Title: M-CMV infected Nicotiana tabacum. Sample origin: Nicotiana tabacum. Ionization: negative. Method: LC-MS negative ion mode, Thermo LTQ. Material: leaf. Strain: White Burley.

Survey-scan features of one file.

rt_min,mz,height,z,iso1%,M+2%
5.54,694.9,2.8e3,-,-,-
5.54,657.0,2.7e3,-,-,-
5.54,731.0,2.7e3,-,-,-
5.54,727.7,2.4e3,-,-,-
5.54,385.3,2.3e3,-,-,-
5.54,430.3,2.1e3,-,-,-
5.54,845.7,2.1e3,-,-,-
5.54,802.0,1.6e3,-,-,-
5.54,973.5,1.6e3,-,-,-
5.54,563.7,1.4e3,-,-,-
5.54,863.6,5.4e3,1,50,-
5.54,268.4,3.5e3,-,-,-
5.54,478.5,3.3e3,-,-,-
5.54,689.2,2.7e3,-,-,-
5.54,160.4,2.7e3,-,-,-
5.54,781.6,2.4e3,-,-,-
5.54,358.4,2.0e3,-,-,-
5.54,356.5,1.9e3,-,-,-
5.54,810.7,1.9e3,-,-,-
5.54,264.4,1.9e3,-,-,-
5.54,850.8,1.6e3,-,-,-
5.54,970.5,1.4e3,-,-,-
5.55,667.7,4.9e3,-,-,-
5.55,589.5,2.8e3,-,-,-
5.55,349.4,2.7e3,-,-,-
5.55,801.4,2.5e3,-,-,-
5.55,538.6,1.9e3,-,-,-
5.55,383.6,1.7e3,-,-,-
5.56,699.5,6.0e3,1,49,-
5.56,696.7,5.3e3,-,-,-
5.56,721.5,3.3e3,-,-,-
5.56,110.9,2.5e3,-,-,-
5.56,736.7,1.8e3,-,-,-
5.56,725.2,5.3e3,-,-,-
5.56,464.7,4.0e3,-,-,-
5.56,904.7,3.9e3,-,-,-
5.56,593.1,3.5e3,-,-,-
5.56,689.7,2.7e3,-,-,-
5.56,598.6,2.5e3,-,-,-
5.56,708.4,1.8e3,-,-,-
